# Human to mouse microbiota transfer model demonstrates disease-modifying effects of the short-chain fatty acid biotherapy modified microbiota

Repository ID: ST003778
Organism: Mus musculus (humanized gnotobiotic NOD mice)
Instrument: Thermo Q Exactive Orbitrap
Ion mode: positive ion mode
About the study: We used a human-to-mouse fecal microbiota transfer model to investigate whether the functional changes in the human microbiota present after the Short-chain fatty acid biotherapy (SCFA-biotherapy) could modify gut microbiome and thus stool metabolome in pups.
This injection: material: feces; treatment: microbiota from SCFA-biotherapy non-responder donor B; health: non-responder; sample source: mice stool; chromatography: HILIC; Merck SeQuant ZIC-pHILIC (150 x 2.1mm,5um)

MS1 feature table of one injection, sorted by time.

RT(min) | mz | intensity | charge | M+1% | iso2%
11.26 | 190.0716 | 1.3e6 | - | - | -
11.28 | 158.0928 | 2.8e6 | - | - | -
11.29 | 256.1299 | 3.1e6 | - | - | -
11.29 | 241.1172 | 2.4e6 | - | - | -
11.29 | 259.0797 | 2.3e6 | - | - | -
11.29 | 245.1613 | 1.3e6 | - | - | -
11.31 | 179.0918 | 2.2e6 | - | - | -
11.31 | 280.1657 | 1.6e6 | - | - | -
11.31 | 369.1656 | 1.3e6 | - | - | -
11.31 | 119.0553 | 1.3e6 | - | - | -
11.31 | 255.1079 | 1.1e6 | - | - | -
11.32 | 356.7093 | 1.5e6 | - | - | -
11.32 | 309.1081 | 1.3e6 | - | - | -
11.32 | 288.0888 | 1.0e6 | - | - | -
11.34 | 357.1646 | 3.9e6 | - | - | -
11.34 | 104.0530 | 3.4e6 | - | - | -
11.34 | 271.1288 | 3.4e6 | - | - | -
11.34 | 267.1097 | 1.9e6 | - | - | -
11.34 | 343.1980 | 1.7e6 | - | - | -
11.35 | 201.0742 | 5.1e6 | - | - | -
11.35 | 213.0977 | 3.6e6 | - | - | -
11.35 | 253.1188 | 2.7e6 | - | - | -
11.35 | 333.1555 | 1.6e6 | - | - | -
11.35 | 246.1339 | 1.1e6 | - | - | -
11.35 | 335.1102 | 1.0e6 | - | - | -
11.35 | 483.2461 | 1.0e6 | - | - | -
11.37 | 359.2409 | 2.0e6 | - | - | -
11.37 | 321.1450 | 1.3e6 | - | - | -
11.37 | 332.1828 | 1.0e6 | - | - | -
11.39 | 261.1813 | 3.9e6 | - | - | -
11.39 | 281.1431 | 2.1e6 | - | - | -
11.39 | 214.0824 | 1.4e6 | - | - | -
11.39 | 336.1924 | 1.1e6 | - | - | -
11.39 | 468.1718 | 1.1e6 | - | - | -
11.40 | 277.1184 | 3.1e6 | - | - | -
11.40 | 296.0743 | 2.3e6 | - | - | -
11.40 | 244.1183 | 2.2e6 | - | - | -
11.40 | 344.0922 | 1.7e6 | - | - | -
11.40 | 182.1028 | 1.7e6 | - | - | -
11.40 | 221.1136 | 1.3e6 | - | - | -
11.40 | 401.1923 | 1.1e6 | - | - | -
11.42 | 236.1498 | 3.5e6 | - | - | -
11.42 | 243.0979 | 1.8e6 | - | - | -
11.42 | 257.1243 | 1.5e6 | - | - | -
11.42 | 203.0923 | 1.1e6 | - | - | -
11.43 | 434.1658 | 3.4e6 | 1 | 28 | -
11.43 | 314.1721 | 2.5e6 | - | - | -
11.43 | 157.0612 | 1.8e6 | - | - | -
11.43 | 341.1711 | 1.5e6 | - | - | -
11.43 | 263.0893 | 1.4e6 | - | - | -
11.43 | 187.0587 | 1.1e6 | - | - | -
11.45 | 380.1557 | 3.6e6 | - | - | -
11.46 | 219.0870 | 2.7e6 | - | - | -
11.46 | 127.0392 | 2.5e6 | - | - | -
11.46 | 331.2346 | 2.4e6 | - | - | -
11.46 | 273.1570 | 1.7e6 | - | - | -
11.46 | 454.1935 | 1.5e6 | - | - | -
11.46 | 249.1241 | 1.1e6 | - | - | -
11.48 | 283.1284 | 4.0e6 | - | - | -
11.48 | 284.1121 | 2.0e6 | - | - | -
11.48 | 431.1780 | 1.8e6 | - | - | -
11.48 | 382.1624 | 1.3e6 | - | - | -
11.48 | 307.1025 | 1.1e6 | - | - | -
11.49 | 111.0443 | 5.1e6 | - | - | -
11.49 | 206.0666 | 4.4e6 | - | - | -
11.49 | 186.0878 | 1.8e6 | - | - | -
11.49 | 228.0485 | 1.5e6 | - | - | -
11.51 | 391.1887 | 3.0e6 | 1 | 32 | -
11.51 | 328.1705 | 2.1e6 | - | - | -
11.51 | 251.1398 | 2.0e6 | - | - | -
11.51 | 180.0773 | 1.9e6 | - | - | -
11.51 | 231.1343 | 1.5e6 | - | - | -
11.51 | 221.0928 | 1.1e6 | - | - | -
11.52 | 224.0922 | 3.2e6 | - | - | -
11.52 | 189.0958 | 1.4e6 | - | - | -
11.52 | 385.1726 | 1.4e6 | - | - | -
11.52 | 347.1820 | 1.1e6 | - | - | -
11.54 | 276.1438 | 3.1e6 | - | - | -
11.54 | 188.1111 | 2.0e6 | - | - | -
11.55 | 177.0762 | 2.9e6 | - | - | -
11.55 | 188.0566 | 2.4e6 | - | - | -
11.55 | 240.0982 | 2.1e6 | - | - | -
11.55 | 331.1006 | 1.8e6 | - | - | -
11.55 | 223.0934 | 1.6e6 | - | - | -
11.55 | 159.0657 | 1.5e6 | - | - | -
11.55 | 371.1583 | 1.4e6 | - | - | -
11.55 | 418.1980 | 1.2e6 | - | - | -
11.55 | 396.1290 | 1.0e6 | - | - | -
11.57 | 158.0452 | 3.6e6 | - | - | -
11.57 | 197.0540 | 3.5e6 | - | - | -
11.57 | 315.1184 | 2.6e6 | - | - | -
11.57 | 433.1832 | 1.1e6 | - | - | -
11.57 | 317.1347 | 1.1e6 | - | - | -
11.58 | 320.1628 | 2.6e6 | - | - | -
11.58 | 333.1661 | 1.1e6 | - | - | -
11.60 | 313.1385 | 2.1e6 | - | - | -
11.60 | 255.0971 | 1.8e6 | - | - | -
11.60 | 329.1713 | 1.3e6 | - | - | -
11.60 | 187.1159 | 1.2e6 | - | - | -
11.60 | 355.1625 | 1.1e6 | - | - | -
11.60 | 173.0562 | 1.1e6 | - | - | -
11.60 | 227.0797 | 1.1e6 | - | - | -
11.62 | 140.0822 | 2.7e6 | - | - | -
11.62 | 197.0927 | 2.3e6 | - | - | -
11.62 | 380.1339 | 1.1e6 | - | - | -
11.62 | 189.1061 | 1.1e6 | - | - | -
11.63 | 241.0823 | 1.3e6 | - | - | -
11.65 | 186.0768 | 5.4e6 | - | - | -
11.65 | 293.1136 | 3.6e6 | - | - | -
11.65 | 259.1855 | 2.5e6 | - | - | -
11.65 | 173.1289 | 1.7e6 | - | - | -
11.65 | 225.0874 | 1.7e6 | - | - | -
11.65 | 323.1246 | 1.1e6 | - | - | -
11.66 | 148.0972 | 4.8e6 | - | - | -
11.66 | 414.2025 | 3.2e6 | 1 | 24 | -
11.66 | 329.0847 | 2.5e6 | - | - | -
11.66 | 290.0869 | 1.6e6 | - | - | -
11.66 | 233.1135 | 1.6e6 | - | - | -
11.66 | 294.1188 | 1.4e6 | - | - | -
11.68 | 243.1345 | 2.1e6 | - | - | -
11.68 | 211.1063 | 2.1e6 | - | - | -
11.68 | 381.1876 | 2.0e6 | - | - | -
11.68 | 248.0594 | 1.9e6 | - | - | -
11.68 | 240.1233 | 1.6e6 | - | - | -
11.68 | 155.0544 | 1.4e6 | - | - | -
11.68 | 457.1827 | 1.4e6 | - | - | -
11.69 | 332.1319 | 1.7e6 | - | - | -
11.69 | 207.0871 | 1.6e6 | - | - | -
11.69 | 226.0925 | 1.0e6 | - | - | -
11.71 | 251.1031 | 4.6e6 | - | - | -
11.71 | 265.6566 | 1.6e6 | - | - | -
11.71 | 434.2267 | 1.4e6 | - | - | -
11.71 | 281.1863 | 1.4e6 | - | - | -
11.71 | 298.1408 | 1.1e6 | - | - | -
11.72 | 254.1143 | 1.4e6 | - | - | -
11.74 | 184.1086 | 2.3e6 | - | - | -
11.74 | 413.1925 | 1.7e6 | - | - | -
11.74 | 270.1092 | 1.2e6 | - | - | -
11.75 | 185.0644 | 3.9e6 | - | - | -
11.75 | 379.1982 | 3.5e6 | - | - | -
11.75 | 289.1127 | 2.6e6 | - | - | -
11.75 | 337.1609 | 2.0e6 | - | - | -
11.75 | 214.1082 | 1.7e6 | - | - | -
11.78 | 237.1457 | 1.1e6 | - | - | -
11.80 | 264.1089 | 4.9e6 | - | - | -
11.80 | 127.0505 | 4.5e6 | - | - | -
11.80 | 177.0875 | 2.4e6 | - | - | -
11.80 | 279.1079 | 2.1e6 | - | - | -
11.81 | 288.2037 | 4.4e6 | - | - | -
11.81 | 473.2839 | 1.7e6 | - | - | -
11.81 | 456.1489 | 1.3e6 | - | - | -
11.81 | 316.1386 | 1.2e6 | - | - | -
11.81 | 336.1289 | 1.2e6 | - | - | -
11.83 | 346.1114 | 3.5e6 | - | - | -
11.83 | 351.1766 | 1.9e6 | - | - | -
11.83 | 206.0450 | 1.5e6 | - | - | -
11.83 | 213.0876 | 1.5e6 | - | - | -
11.83 | 349.1608 | 1.4e6 | - | - | -
11.83 | 301.1389 | 1.3e6 | - | - | -
11.84 | 306.1192 | 4.0e6 | - | - | -
11.84 | 198.1243 | 1.8e6 | - | - | -
11.84 | 362.1439 | 1.6e6 | - | - | -
11.84 | 418.2302 | 1.2e6 | - | - | -
11.86 | 227.1144 | 3.0e6 | - | - | -
11.86 | 319.1504 | 2.5e6 | - | - | -
11.86 | 417.1894 | 1.2e6 | - | - | -
11.88 | 294.1076 | 1.4e6 | - | - | -
11.88 | 227.0645 | 1.2e6 | - | - | -
11.88 | 298.1288 | 1.1e6 | - | - | -
11.89 | 202.1193 | 2.3e6 | - | - | -
11.89 | 314.1446 | 1.5e6 | - | - | -
11.89 | 404.1663 | 1.3e6 | - | - | -
11.89 | 295.1656 | 1.2e6 | - | - | -
11.91 | 266.0756 | 5.0e6 | - | - | -
11.91 | 228.0985 | 4.2e6 | - | - | -
11.91 | 264.1449 | 1.7e6 | - | - | -
11.92 | 344.1325 | 4.8e6 | 1 | 19 | -
11.92 | 416.2622 | 1.7e6 | - | - | -
11.92 | 222.0548 | 1.6e6 | - | - | -
11.92 | 373.1603 | 1.3e6 | - | - | -
11.94 | 216.0872 | 5.3e6 | - | - | -
11.94 | 230.1392 | 2.9e6 | - | - | -
11.94 | 355.1488 | 1.9e6 | - | - | -
11.94 | 220.0822 | 1.8e6 | - | - | -
11.94 | 154.0503 | 1.5e6 | - | - | -
11.94 | 348.1773 | 1.3e6 | - | - | -
11.94 | 402.2465 | 1.1e6 | - | - | -
11.94 | 282.1082 | 1.0e6 | - | - | -
11.97 | 313.1524 | 2.7e6 | - | - | -
11.97 | 257.1133 | 2.3e6 | - | - | -
11.97 | 347.1252 | 2.2e6 | - | - | -
11.97 | 276.0709 | 1.1e6 | - | - | -
11.98 | 238.0714 | 3.8e6 | - | - | -
11.98 | 240.0735 | 2.2e6 | - | - | -
11.98 | 144.0771 | 2.2e6 | - | - | -
11.98 | 208.6351 | 1.1e6 | - | - | -
11.98 | 502.2928 | 1.0e6 | - | - | -
12.00 | 273.1074 | 3.4e6 | - | - | -
12.00 | 499.2038 | 1.3e6 | - | - | -
12.00 | 331.1294 | 1.2e6 | - | - | -
